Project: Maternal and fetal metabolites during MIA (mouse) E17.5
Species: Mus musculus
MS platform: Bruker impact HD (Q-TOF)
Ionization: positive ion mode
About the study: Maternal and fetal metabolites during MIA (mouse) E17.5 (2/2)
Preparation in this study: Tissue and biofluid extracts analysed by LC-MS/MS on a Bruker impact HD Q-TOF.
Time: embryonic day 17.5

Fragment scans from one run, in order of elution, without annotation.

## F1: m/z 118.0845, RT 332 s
118.0832   999
107.0397   126
115.0477   97

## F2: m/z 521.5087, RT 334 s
498.4966   999
507.4989   460
299.1403   256
498.9815   211
485.2845   205
294.1031   187
399.1029   144
110.0682   120
498.5534   111
159.1136   108
346.1843   108
436.9622   108
506.0571   108
147.9931   105
317.9405   102
448.1854   102
116.9906   99
388.9456   99

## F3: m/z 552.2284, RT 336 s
552.2284   999
534.2201   106
516.2167   41
535.2195   38
506.2267   30
527.9891   26
527.0087   26
488.2133   26
504.2056   15
115.9563   15
526.9742   15
536.2316   15
537.0272   14
489.2238   13
490.2167   13
427.2437   12
496.2796   12
524.2321   12

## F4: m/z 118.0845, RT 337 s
118.0850   999
98.9751   155

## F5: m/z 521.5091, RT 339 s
498.4929   999
507.5021   656
502.2499   460
508.0038   339
86.0946   230
168.9758   217
451.4948   209
147.0658   204
405.0376   204
504.2696   182
223.0634   178
499.0000   174
414.2332   165
299.1398   156
422.1209   156
414.1485   152
486.2629   152
459.0660   148

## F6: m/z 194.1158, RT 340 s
194.1182   999
135.0401   237
126.0640   141
166.9435   103
192.0513   86
145.0405   82
152.9099   79
98.9746   76
167.0300   76
176.1028   69
153.9755   62
186.1124   48

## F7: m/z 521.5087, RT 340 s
498.4922   999
507.4940   960
502.2619   294
299.1428   291
498.9896   270
499.0305   158
313.2124   151
451.4875   144
166.0826   140
266.0360   133
437.0721   130
469.1242   126
519.1907   126
496.1977   119
419.1061   116
486.2711   116
84.0803   112
262.1587   112

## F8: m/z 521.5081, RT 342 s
498.4977   999
141.0154   277
519.2607   221
299.1353   217
507.4994   209
97.0630   205
401.1611   205
301.2227   185
519.2112   185
412.1411   169
519.6955   165
283.2005   156
505.2364   152
395.0830   148
370.1217   140
135.9709   136
412.1054   136
195.0799   132

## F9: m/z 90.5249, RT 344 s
87.0028   999
88.0202   541
78.0006   180
79.0163   170
85.0039   125
82.9947   104
88.0021   101
78.0374   69
74.9322   55

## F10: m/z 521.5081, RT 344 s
498.4898   999
507.5015   600
148.0007   292
519.1937   284
500.2384   225
402.1838   217
301.2126   209
519.2588   201
311.1980   194
401.7107   186
510.5231   166
199.0715   162
326.7526   154
330.3744   150
518.2521   146
181.0913   134
356.0789   134
420.1431   134

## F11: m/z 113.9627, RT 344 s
113.9612   999
91.0007   123
110.0129   123
96.0068   90
109.0098   83
96.0400   80
100.9423   47

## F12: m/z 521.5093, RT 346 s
498.4942   999
299.1397   313
500.4850   236
405.0722   201
147.9925   184
117.0362   180
160.0847   167
468.0092   163
454.7437   159
129.1068   150
227.9255   150
442.4923   150
472.1176   150
91.0581   146
179.0168   146
173.0592   141
327.1073   141
498.2224   141

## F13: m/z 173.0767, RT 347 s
173.0767   999
150.0091   187
130.9884   167
144.9772   144
122.0192   132
128.1312   117
128.0493   109
88.0409   105
114.9691   97
151.0121   93
131.9267   86
132.9994   82
107.9685   78
132.9560   78
129.9971   66

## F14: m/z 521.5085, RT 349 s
464.2678   999
148.0037   445
465.2719   445
299.1387   391
482.2821   286
339.2587   284
486.2631   261
337.2543   232
483.2809   225
500.3005   192
506.2282   166
199.1507   159
338.2523   159
498.4904   140
501.2845   139
128.0192   137
214.1642   131
208.0595   130

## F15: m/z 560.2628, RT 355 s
560.2613   999
558.2347   338
557.2535   179
524.2358   114
554.2478   114
337.2468   62
503.2106   58
506.2368   55
542.2594   53
508.2104   44
536.2469   40
516.1922   40
504.2010   38
521.2509   38
555.2419   37
540.2262   34
261.2905   30
252.0243   25

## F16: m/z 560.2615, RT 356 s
560.2632   999
558.2411   116
554.2418   86
524.2482   75
557.2526   75
542.2559   50
555.2432   49
506.2325   41
253.1330   39
522.2519   33
522.2177   31
525.2850   28
286.1299   26
519.2275   25
480.2501   24
337.6790   22
539.2311   22
521.2289   21

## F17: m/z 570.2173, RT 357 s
570.2194   999
516.1895   889
554.2457   457
534.2009   395
517.1943   378
568.2290   350
379.2932   336
122.0262   319
514.1758   196
361.2841   189
536.3110   168
553.1951   168
501.1537   165
552.2083   165
285.2518   158
295.2149   155
253.1962   148
253.1323   144

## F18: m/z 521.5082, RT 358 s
299.1364   999
464.2683   768
482.2792   579
465.2652   394
300.1445   345
507.4936   306
338.2545   264
337.2533   257
501.3135   231
498.4937   218
239.1230   205
483.2781   202
186.0971   185
363.1503   150
260.1660   146
209.0609   133
344.2042   133
507.9954   127

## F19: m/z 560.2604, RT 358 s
560.2610   999
558.2448   186
524.2421   76
557.2531   73
385.1713   48
540.2748   41
540.2349   38
120.0822   37
521.1754   37
424.8739   35
558.1733   34
343.0935   33
501.2218   33
175.1379   31
511.0280   30
518.1845   30
522.2432   30
131.0450   29

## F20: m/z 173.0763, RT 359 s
173.0764   999
131.9284   331
161.0354   122
155.9726   111
132.0022   105
132.9596   101
130.0579   91
123.0997   88
142.9927   88
159.9523   88
121.0038   81
148.0330   81
148.9949   81
133.9348   71
153.9364   71
156.1454   71
156.9747   71
150.0151   61

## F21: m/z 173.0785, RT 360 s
173.0767   999
131.9285   175
150.0145   150
130.9930   130
149.0025   81
123.1146   61
149.9380   61
133.0081   58
149.9628   56
157.0631   51
84.9591   48
156.1027   48
148.0228   43
131.9495   31

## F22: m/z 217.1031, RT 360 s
217.1054   999
140.9977   142
140.9630   129
174.9910   126
133.9265   117
193.9947   107
192.9752   104
173.0199   101
194.9989   98
133.0997   95
171.1331   85
189.0396   82
139.9954   76
90.0531   72
151.9336   72
174.9539   69
141.9710   66
193.0035   63

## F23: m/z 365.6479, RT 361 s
305.1386   999
275.1261   427
306.1386   173
266.1225   164
264.1274   150
245.1156   82
234.1220   80
257.1109   55
115.0800   54
236.1055   48
209.1042   46
335.1442   46
110.9774   42
242.1233   42
339.7060   42
154.1245   41
265.1059   40
277.1327   40

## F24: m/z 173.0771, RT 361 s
173.0766   999
131.9275   284
132.0001   281
150.0128   147
155.9698   101
128.0667   98
130.9673   98
121.0074   95
116.0327   91
150.0727   91
152.9523   88
131.9087   85
120.0404   62
134.1083   59
149.9547   59
164.9922   52
154.0580   46
114.0498   39

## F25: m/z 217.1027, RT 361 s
217.1017   999
158.0133   116
203.0470   113
187.1185   103
194.9834   100
151.9772   91
116.9863   81
140.9954   81
181.1189   78
140.0040   75
158.9951   75
173.9872   75
98.9692   66
212.9933   66
175.9830   63
150.9775   53
135.9235   50
133.9223   38

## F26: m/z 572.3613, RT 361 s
299.1399   999
572.3614   702
285.0913   285
570.2250   268
300.1438   235
253.1951   142
500.3050   94
157.0972   92
301.1380   89
211.1201   87
385.0043   87
570.2866   83
235.1125   79
189.0331   77
197.0741   77
286.8248   75
509.2862   73
373.2611   71

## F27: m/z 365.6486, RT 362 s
305.1393   999
275.1247   356
264.1299   234
306.1449   160
265.1370   152
321.1228   150
245.1185   144
266.1224   130
252.1249   108
194.1132   94
319.2847   76
95.0825   72
265.1049   72
140.9929   70
176.9895   70
215.1030   70
231.0175   70
174.0206   68

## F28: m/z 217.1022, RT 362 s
217.1033   999
98.9743   175
117.0757   122
158.0120   115
195.0398   115
139.0012   99
175.0992   99
140.0035   82
205.0804   82
191.9707   79
144.9453   59
176.0216   59
142.9564   56
174.9548   46
86.9454   43

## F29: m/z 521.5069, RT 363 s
148.0034   999
498.4892   608
502.2536   445
507.4937   366
504.2683   237
500.2162   203
519.5456   203
124.0361   188
516.4952   188
503.1875   183
83.0826   163
357.1991   163
439.6628   163
519.2960   163
337.1032   158
393.3973   158
451.9892   158
453.6841   158

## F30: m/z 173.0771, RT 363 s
173.0759   999
131.9286   320
149.0021   144
108.0859   95
114.9638   95
149.9390   95
126.0050   92
149.1073   86
152.0585   86
131.0290   81
168.9742   75
125.9843   72
150.0124   63
132.0051   60
142.0690   55

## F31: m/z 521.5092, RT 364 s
504.2749   999
148.0022   389
498.4981   372
489.4905   275
487.2565   215
464.2699   171
507.4967   161
486.2727   154
508.5081   134
459.2103   131
225.0887   127
262.0482   127
353.1141   127
376.2632   124
371.0145   117
498.9987   114
519.3049   111
216.9472   107

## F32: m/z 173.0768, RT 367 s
173.0764   999
132.0029   150
131.9292   148
150.0114   93
90.9047   86
151.9347   67
114.9479   65
109.1072   59
127.0240   55
154.9652   53
154.9813   53
137.0940   51
145.0880   51
95.0841   44
149.9344   44
132.9572   36

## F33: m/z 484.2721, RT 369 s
484.2713   999
420.2738   931
88.0374   376
421.2784   276
201.1578   135
384.1150   133
482.2555   130
402.2437   114
229.1886   106
399.0645   106
128.0268   103
90.0487   100
135.1151   100
435.2079   100
122.0581   97
269.2219   95
330.9931   92
148.1211   89

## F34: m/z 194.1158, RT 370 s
194.1130   999
158.0603   173
135.0435   140
182.0724   118
100.9677   95
130.8832   91
167.0203   82
89.0577   75
113.9405   65
100.9930   62
151.9443   59
136.0451   55
107.0879   49

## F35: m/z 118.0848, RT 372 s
118.0847   999
98.9763   189
107.9991   81
101.0577   27

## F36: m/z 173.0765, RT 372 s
173.0759   999
130.9677   99
149.9411   93
151.9359   90
152.9528   90
131.9985   87
143.9754   72
154.9615   69
161.0098   63
131.9306   48

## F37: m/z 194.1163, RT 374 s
194.1182   999
135.0417   336
155.0940   197
99.0748   142
159.0520   142
93.0665   126
159.0056   118
130.0164   115
130.9979   111
146.1035   107
147.0783   107
157.0085   107
171.9941   91
183.0167   87
99.9838   83

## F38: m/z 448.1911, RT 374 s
327.1694   999
328.1716   221
241.1293   158
239.1114   122
240.1223   95
225.1045   81
255.1442   59
299.1353   49
429.2676   47
167.0742   43
242.2211   43
439.5116   42
281.0182   39
327.2230   39
329.1141   38
386.8748   38
286.1477   37
407.9237   37

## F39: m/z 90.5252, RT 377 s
87.0017   999
88.0225   388
77.9969   144
80.0065   97
79.0036   85
88.0037   78

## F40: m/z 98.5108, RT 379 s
87.0038   999
96.0085   953
77.9968   287
97.0081   194
81.0430   178

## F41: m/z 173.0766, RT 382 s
173.0755   999
131.9317   113
112.9532   77
88.0110   74
163.9733   72
154.0255   67
124.9891   65
132.8889   65
139.0115   62
150.0134   57
132.9561   55
128.0472   50
149.9341   50
153.9529   43
97.9654   41
149.9577   41
170.9575   31

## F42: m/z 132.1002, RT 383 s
86.0955   999
132.1019   480

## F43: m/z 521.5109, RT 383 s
498.4928   999
507.5010   280
504.2778   265
519.2142   235
99.9903   230
506.2854   215
501.3008   205
378.0662   195
330.9610   190
483.2724   180
434.1334   165
499.5047   165
519.2557   165
374.9858   160
251.1881   150
265.0797   150
510.0059   150
287.8546   140

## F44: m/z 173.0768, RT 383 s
173.0753   999
149.9341   364
131.9320   165
131.0813   107
130.9900   96
132.0374   96
140.9594   84
123.0766   77
104.0046   69
155.9672   69
148.9979   65
90.9009   57
131.9978   46

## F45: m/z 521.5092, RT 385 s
504.2718   999
486.2672   637
498.4932   634
148.0046   550
505.2746   366
507.4971   289
487.2694   233
483.2557   167
433.9492   157
484.2968   143
199.1434   136
173.1348   122
416.0974   122
287.1302   118
379.0431   115
219.1286   111
253.1407   111
483.3087   111

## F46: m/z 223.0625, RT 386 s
223.0606   999
207.0298   786
209.0064   548
190.9979   445
144.9871   262
193.0027   201
119.0456   183
135.0399   183
140.9633   146
165.1358   146
195.0002   128
194.9838   122
107.0470   116
163.0333   97

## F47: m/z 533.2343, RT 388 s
533.2328   999
130.0471   464
502.2332   226
147.1180   189
497.2880   173
479.2785   166
162.0216   138
520.2401   125
161.1319   113
520.5223   111
481.2754   95
229.9237   92
204.0878   90
399.3204   90
381.3047   85
530.2961   85
370.0854   81
253.1970   78

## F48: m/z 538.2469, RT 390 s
538.2502   999
507.4973   262
520.2346   253
498.4898   219
536.2299   216
415.3184   179
536.3237   179
502.2258   163
386.4711   160
509.9947   145
520.3632   142
505.3823   133
489.5041   130
536.3594   126
272.0547   120
446.1833   114
488.1288   114
494.0075   114

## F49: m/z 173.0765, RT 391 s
173.0759   999
131.9314   330
131.9508   189
142.9515   180
131.0277   123
117.0708   88
90.8964   79
168.9321   79
113.9252   75
146.9940   75
149.9364   70
133.9247   62

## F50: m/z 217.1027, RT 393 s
217.1042   999
140.0025   132
133.9260   111
140.9989   95
174.9849   90
196.0668   80
177.0145   77
158.9970   67
204.0906   67
167.9958   62
98.9732   44
176.9518   34

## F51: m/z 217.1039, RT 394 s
217.1020   999
98.9749   290
192.9666   185
151.9378   180
114.0553   176
155.9719   176
173.0965   145
205.0668   132
138.1332   123
145.0169   119
180.0722   110
197.0874   110
80.0499   106
181.0953   97
209.0295   92
133.9691   88
95.0834   79
159.0068   79

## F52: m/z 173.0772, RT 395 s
173.0752   999
131.9294   259
132.0027   225
150.0157   190
149.9372   137
167.0127   100
154.9723   87
142.9558   84
100.9286   78
132.8864   72
168.9769   69
150.9636   59
104.0048   56
84.9555   53
90.9026   47

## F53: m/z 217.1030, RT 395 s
217.1020   999
174.9644   144
133.9487   116
151.9349   113
159.0806   96
177.0171   96
202.0761   96
204.0465   86
195.0063   79
134.9665   75
212.9918   75
176.9823   72
118.0641   62
133.9263   58
210.9858   58
176.9521   55
187.1236   51

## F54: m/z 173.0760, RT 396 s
173.0776   999
131.9286   224
149.9331   165
150.0167   120
148.9700   117
90.9470   111
130.0564   93
112.9900   57
132.9673   57
158.0215   57
163.0778   48

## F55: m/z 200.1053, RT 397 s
200.1054   999
198.1009   146
158.9699   144
96.8850   103
176.9382   96
98.9782   94
178.0031   94
178.0367   84
127.0042   82
158.0071   79
173.8247   72
181.1509   53
188.0593   53
176.0152   48
177.9524   46
195.9662   46
181.9793   41
182.9594   41

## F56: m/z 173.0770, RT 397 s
173.0771   999
131.9205   104
137.9684   101
149.9407   94
150.0461   84
157.9964   84
134.0758   82
150.0256   72
110.9110   67
151.9339   59
167.0020   54
90.9040   45
131.9987   32

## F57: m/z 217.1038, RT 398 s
217.1043   999
193.0000   147
158.0110   110
199.1710   110
95.0848   100
165.9873   100
166.9743   100
155.9961   97
176.0230   97
176.9748   84
98.9752   80
151.9385   80
198.0004   80
178.0241   77
132.9627   74
133.9272   70
201.1115   70
131.0010   67

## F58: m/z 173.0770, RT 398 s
173.0774   999
132.0031   238
150.0129   132
131.9258   124
125.9790   63
148.9888   61
129.9544   58
128.1066   53
125.9594   45
130.0534   29

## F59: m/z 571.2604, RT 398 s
571.2620   999
568.3357   113
476.3396   109
531.5140   109
553.2531   107
473.3055   97
102.0694   90
475.3320   77
187.0500   66
441.0251   66
550.3466   64
342.0384   63
518.2404   63
455.2864   61
554.2554   59
136.0561   57
441.9528   54
371.1751   52

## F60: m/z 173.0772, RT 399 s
173.0765   999
131.9274   378
132.0037   133
150.0158   128
171.0669   122
149.9435   91
97.9850   77
117.9675   74
141.9927   68
148.9433   65
161.0570   62
132.9621   40

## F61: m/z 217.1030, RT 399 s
217.1022   999
140.0011   181
147.0807   119
193.0206   117
132.9534   108
206.1013   102
177.0049   99
80.9459   93
98.9694   84
128.9851   84
159.0083   84
147.9987   82
133.9286   70
126.9720   67
177.9535   58
150.9727   52
194.9936   52
133.9770   50

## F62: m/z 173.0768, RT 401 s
173.0766   999
149.9394   158
132.0058   150
119.0845   93
130.0551   91
146.9137   83
145.0983   80
134.9926   67
133.9269   65
145.1317   65
108.9121   60
88.0690   57
150.0613   57
154.9618   57
90.9052   52
150.0083   52
133.0723   49
115.9587   34

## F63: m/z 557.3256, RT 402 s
557.3241   999
555.3101   153
475.3346   66
130.0507   53
144.1007   51
554.2518   48
193.0892   35
429.1093   35
335.2230   34
394.2148   34
458.9130   31
521.2859   31
555.6036   31
268.1797   29
300.1413   29
507.0850   29
158.9457   28
355.1044   28

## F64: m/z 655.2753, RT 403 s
655.2751   999
596.2657   137
523.2268   61
538.2487   49
524.2370   42
478.2361   37
597.2538   36
464.2214   33
537.2486   31
165.0894   27
582.2394   22
295.0021   21
375.2211   20
653.2219   18
603.0214   17
326.8987   16
360.1744   16
274.9917   16

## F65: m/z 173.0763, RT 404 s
173.0781   999
132.8917   129
131.9286   127
130.0133   111
139.9873   101
171.0918   88
109.9889   75
116.9283   75
131.0874   75
133.9214   70
150.0171   65
90.9001   60
131.9950   60
149.9532   57
165.9612   47
142.9493   44
153.9579   41
140.9918   39

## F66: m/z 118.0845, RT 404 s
118.0845   999
98.9725   136
106.9958   80

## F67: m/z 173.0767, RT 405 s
173.0789   999
131.9970   289
149.9389   242
131.9268   206
155.0819   139
150.9302   123
142.9514   116
150.0117   100
159.9566   96
121.0044   90
88.0128   83
149.9603   73
151.9037   70
155.1052   56
90.9064   53
130.0585   53

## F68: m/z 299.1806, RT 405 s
299.1843   999
256.2669   147
132.0132   136
214.0423   132
225.1251   132
130.0242   114
221.1830   110
155.0659   103
285.9649   103
208.0248   99
229.0725   99
133.0513   92
187.0246   92
188.0847   92
139.0740   88
165.0513   88
184.1200   88
257.0456   88

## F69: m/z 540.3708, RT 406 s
540.3746   999
383.3299   608
522.3629   353
510.0130   225
498.4920   219
505.3541   165
384.3329   158
538.3663   141
504.3532   132
523.3654   131
498.9915   126
175.1473   112
489.4869   105
255.2075   98
507.4930   93
283.2409   78
201.1663   75
520.3444   73

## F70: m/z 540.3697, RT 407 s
540.3737   999
498.4938   766
383.3289   512
504.3539   458
510.0024   392
522.3613   326
523.3597   317
519.0016   236
507.5057   206
147.1183   194
273.2219   185
538.3572   180
461.7640   176
502.3291   170
520.3555   159
122.0257   147
255.2106   147
175.1469   141

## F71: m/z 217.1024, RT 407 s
217.1022   999
158.0110   188
159.0207   172
133.9261   169
130.0437   118
120.0849   102
136.9249   102
98.9755   95
139.9996   95
155.0258   95
174.9489   95
151.9391   80
134.8820   67
129.9260   60
192.9985   57
135.9227   51
177.0038   51
102.9657   45

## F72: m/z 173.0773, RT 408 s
173.0753   999
131.9270   287
149.9383   201
132.0011   198
138.9624   140
90.9025   93
129.9910   77
119.0896   73
88.0149   67
167.9501   45

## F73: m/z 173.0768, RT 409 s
173.0766   999
131.9264   228
149.9418   181
90.9457   164
132.9563   164
146.0237   131
148.9846   131
105.0116   126
150.9712   126
98.9751   101
149.9173   101
168.9492   101
132.0043   97
146.9911   97
137.0570   89
110.9740   84
130.9904   80
132.9248   72

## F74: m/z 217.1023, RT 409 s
217.1036   999
128.9651   116
152.9918   107
176.9533   101
133.9638   98
120.1088   95
204.0281   95
146.9966   86
151.9419   83
156.0597   78
174.9506   78
140.0021   75
126.0986   69
191.9868   60
174.8757   57
134.9564   54
177.0052   51
116.9812   48
